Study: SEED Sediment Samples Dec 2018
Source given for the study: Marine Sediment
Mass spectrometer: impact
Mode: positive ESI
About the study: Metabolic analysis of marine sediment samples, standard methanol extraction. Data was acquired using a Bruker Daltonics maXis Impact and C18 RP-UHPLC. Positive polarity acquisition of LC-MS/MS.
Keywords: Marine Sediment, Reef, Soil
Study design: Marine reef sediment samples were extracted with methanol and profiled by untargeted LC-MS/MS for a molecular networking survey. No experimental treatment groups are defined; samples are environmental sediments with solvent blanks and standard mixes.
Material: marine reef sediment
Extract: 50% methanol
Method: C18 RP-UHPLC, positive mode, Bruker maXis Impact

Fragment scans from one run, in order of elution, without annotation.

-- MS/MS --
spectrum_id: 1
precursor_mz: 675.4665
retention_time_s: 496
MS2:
158.962 / 10 | 200.951 / 106 | 206.892 / 11 | 216.922 / 14 | 226.949 / 21 |
336.925 / 21 | 419.226 / 9 | 650.400 / 9 | 672.435 / 63 | 672.936 / 31 |
673.442 / 18 | 673.938 / 11 | 675.466 / 999

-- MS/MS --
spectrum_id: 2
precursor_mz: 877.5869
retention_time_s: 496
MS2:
877.588 / 999

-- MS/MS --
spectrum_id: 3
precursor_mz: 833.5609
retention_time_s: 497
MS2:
833.561 / 999

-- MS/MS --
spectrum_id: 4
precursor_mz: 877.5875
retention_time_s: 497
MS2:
877.587 / 999

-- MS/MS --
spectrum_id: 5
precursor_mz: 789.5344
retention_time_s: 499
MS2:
789.535 / 999

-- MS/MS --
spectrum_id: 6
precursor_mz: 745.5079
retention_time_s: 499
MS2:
745.508 / 999

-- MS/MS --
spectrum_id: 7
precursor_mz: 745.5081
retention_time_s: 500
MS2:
745.508 / 999

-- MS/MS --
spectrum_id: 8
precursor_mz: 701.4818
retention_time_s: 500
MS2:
701.482 / 999

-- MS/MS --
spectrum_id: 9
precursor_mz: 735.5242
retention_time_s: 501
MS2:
200.951 / 21 | 216.928 / 6 | 226.950 / 7 | 307.266 / 20 | 309.277 / 57 |
401.299 / 19 | 732.481 / 8 | 732.953 / 7 | 733.455 / 17 | 733.515 / 8 |
735.523 / 999

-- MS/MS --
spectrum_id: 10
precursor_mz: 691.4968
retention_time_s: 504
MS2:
90.975 / 34 | 158.961 / 24 | 200.949 / 34 | 216.922 / 46 | 226.950 / 93 |
280.888 / 26 | 307.262 / 52 | 308.268 / 28 | 655.924 / 23 | 688.422 / 24 |
688.941 / 28 | 689.478 / 75 | 691.496 / 999

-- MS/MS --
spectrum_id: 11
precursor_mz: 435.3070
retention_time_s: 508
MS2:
128.953 / 38 | 435.307 / 999

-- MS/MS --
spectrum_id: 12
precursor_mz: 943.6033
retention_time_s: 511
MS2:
90.974 / 15 | 158.960 / 20 | 200.951 / 40 | 216.923 / 14 | 226.951 / 72 |
307.263 / 66 | 308.266 / 16 | 336.931 / 14 | 940.598 / 22 | 941.584 / 14 |
943.605 / 999

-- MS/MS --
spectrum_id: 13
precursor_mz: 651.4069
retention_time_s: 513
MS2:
184.890 / 60 | 200.949 / 45 | 226.948 / 60 | 284.195 / 44 | 648.409 / 56 |
649.411 / 999 | 651.409 / 430

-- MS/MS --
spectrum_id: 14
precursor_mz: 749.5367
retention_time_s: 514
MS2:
128.952 / 55 | 200.951 / 110 | 216.921 / 141 | 226.949 / 162 | 342.879 / 49 |
352.894 / 79 | 410.858 / 49 | 437.190 / 81 | 707.791 / 44 | 729.461 / 48 |
746.515 / 81 | 747.458 / 63 | 749.536 / 999

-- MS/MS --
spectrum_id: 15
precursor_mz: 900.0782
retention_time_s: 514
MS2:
133.084 / 28 | 158.962 / 59 | 200.950 / 44 | 216.921 / 25 | 226.948 / 133 |
307.264 / 46 | 352.917 / 31 | 362.921 / 29 | 378.911 / 34 | 420.895 / 75 |
488.887 / 50 | 896.217 / 32 | 896.883 / 29 | 897.567 / 34 | 900.080 / 999

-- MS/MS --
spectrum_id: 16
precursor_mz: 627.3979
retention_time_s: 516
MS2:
128.950 / 21 | 158.962 / 29 | 174.951 / 16 | 200.949 / 23 | 216.922 / 52 |
226.949 / 73 | 311.288 / 20 | 607.384 / 16 | 624.029 / 100 | 625.030 / 32 |
627.398 / 999

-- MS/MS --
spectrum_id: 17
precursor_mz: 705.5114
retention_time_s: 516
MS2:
158.962 / 292 | 174.947 / 123 | 226.948 / 942 | 302.894 / 112 | 362.926 / 165 |
702.430 / 172 | 703.446 / 148 | 703.492 / 138 | 705.514 / 999

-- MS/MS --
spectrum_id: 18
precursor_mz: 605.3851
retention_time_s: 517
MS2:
64.976 / 11 | 99.043 / 9 | 128.950 / 11 | 158.962 / 10 | 200.950 / 72 |
311.292 / 19 | 336.923 / 15 | 603.444 / 9 | 605.384 / 999

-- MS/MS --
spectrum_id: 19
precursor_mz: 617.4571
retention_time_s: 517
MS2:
125.989 / 7 | 158.963 / 8 | 186.960 / 7 | 216.918 / 22 | 218.919 / 9 |
226.948 / 7 | 290.924 / 8 | 291.933 / 8 | 309.955 / 8 | 331.951 / 13 |
349.959 / 8 | 351.957 / 14 | 352.938 / 8 | 353.957 / 13 | 391.973 / 6 |
393.970 / 24 | 395.963 / 13 | 413.981 / 19 | 415.970 / 15 | 416.971 / 9 |
455.987 / 33 | 456.989 / 7 | 457.986 / 12 | 475.992 / 42 | 477.990 / 48 |
540.005 / 111 | 541.002 / 6 | 558.009 / 53 | 583.370 / 166 | 583.872 / 135 |
584.377 / 52 | 584.874 / 14 | 615.379 / 10 | 617.457 / 999

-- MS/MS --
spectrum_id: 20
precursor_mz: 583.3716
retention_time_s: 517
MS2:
140.070 / 5 | 184.888 / 7 | 311.293 / 15 | 532.629 / 5 | 583.371 / 999

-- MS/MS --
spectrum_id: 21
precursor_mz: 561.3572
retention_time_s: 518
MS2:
311.292 / 47 | 312.294 / 8 | 561.357 / 999

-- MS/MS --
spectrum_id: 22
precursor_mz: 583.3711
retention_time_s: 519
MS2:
242.845 / 36 | 310.831 / 38 | 583.370 / 999

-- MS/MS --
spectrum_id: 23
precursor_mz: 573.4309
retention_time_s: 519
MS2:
311.291 / 13 | 539.346 / 150 | 539.845 / 189 | 540.348 / 46 | 540.850 / 12 |
570.350 / 14 | 573.429 / 999

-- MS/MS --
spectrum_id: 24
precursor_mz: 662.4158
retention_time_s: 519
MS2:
200.949 / 115 | 216.919 / 69 | 226.951 / 123 | 252.876 / 66 | 337.303 / 68 |
561.352 / 50 | 659.654 / 75 | 662.417 / 999

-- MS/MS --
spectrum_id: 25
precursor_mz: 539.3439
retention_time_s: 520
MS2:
200.950 / 39 | 282.274 / 8 | 311.291 / 34 | 312.293 / 8 | 539.344 / 999

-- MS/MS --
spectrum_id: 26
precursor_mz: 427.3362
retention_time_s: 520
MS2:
90.975 / 176 | 158.963 / 100 | 226.949 / 37 | 427.335 / 999

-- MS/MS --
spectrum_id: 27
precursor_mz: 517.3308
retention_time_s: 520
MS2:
184.887 / 7 | 311.290 / 35 | 515.354 / 6 | 517.331 / 999

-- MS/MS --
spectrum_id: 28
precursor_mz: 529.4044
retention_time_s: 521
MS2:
200.950 / 154 | 311.294 / 125 | 495.316 / 52 | 529.404 / 999

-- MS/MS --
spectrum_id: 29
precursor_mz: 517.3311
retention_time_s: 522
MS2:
184.886 / 14 | 216.916 / 7 | 311.292 / 24 | 515.323 / 9 | 517.331 / 999

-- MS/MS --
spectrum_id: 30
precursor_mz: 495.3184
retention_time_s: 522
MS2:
158.966 / 12 | 184.888 / 13 | 252.873 / 12 | 311.289 / 30 | 493.280 / 8 |
495.317 / 999

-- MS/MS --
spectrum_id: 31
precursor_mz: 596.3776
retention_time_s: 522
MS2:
158.960 / 11 | 185.886 / 11 | 190.920 / 17 | 200.950 / 61 | 226.945 / 12 |
311.298 / 13 | 312.322 / 9 | 337.308 / 23 | 596.378 / 999

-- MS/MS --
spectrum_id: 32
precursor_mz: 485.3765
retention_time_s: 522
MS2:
184.888 / 110 | 216.920 / 93 | 228.229 / 93 | 283.259 / 71 | 311.293 / 459 |
312.293 / 112 | 485.378 / 999

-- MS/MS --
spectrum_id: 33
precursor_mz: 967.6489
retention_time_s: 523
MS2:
158.963 / 5 | 200.945 / 6 | 226.949 / 12 | 311.291 / 6 | 352.910 / 6 |
965.632 / 8 | 966.113 / 7 | 967.650 / 999

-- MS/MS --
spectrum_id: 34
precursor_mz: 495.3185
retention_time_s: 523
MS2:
90.975 / 42 | 128.953 / 34 | 158.960 / 94 | 184.887 / 65 | 226.948 / 63 |
495.317 / 999

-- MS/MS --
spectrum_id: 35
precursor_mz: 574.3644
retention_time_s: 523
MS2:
97.101 / 9 | 184.889 / 6 | 252.876 / 8 | 337.306 / 19 | 574.365 / 999

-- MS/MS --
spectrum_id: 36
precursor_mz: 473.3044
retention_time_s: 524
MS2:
158.963 / 82 | 200.948 / 230 | 473.307 / 999

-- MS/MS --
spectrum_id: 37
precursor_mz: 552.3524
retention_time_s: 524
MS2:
90.975 / 7 | 226.947 / 9 | 337.305 / 16 | 550.624 / 25 | 552.350 / 999

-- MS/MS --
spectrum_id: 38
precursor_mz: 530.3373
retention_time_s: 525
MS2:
128.952 / 8 | 158.962 / 8 | 200.949 / 25 | 226.950 / 7 | 337.301 / 11 |
338.312 / 6 | 530.337 / 999

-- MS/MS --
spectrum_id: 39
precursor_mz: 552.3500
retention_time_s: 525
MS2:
158.963 / 15 | 216.918 / 14 | 242.845 / 12 | 550.626 / 58 | 552.351 / 999

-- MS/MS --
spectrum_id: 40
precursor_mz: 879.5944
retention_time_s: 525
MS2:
200.950 / 6 | 226.950 / 8 | 336.923 / 12 | 404.912 / 5 | 877.578 / 9 |
879.594 / 999
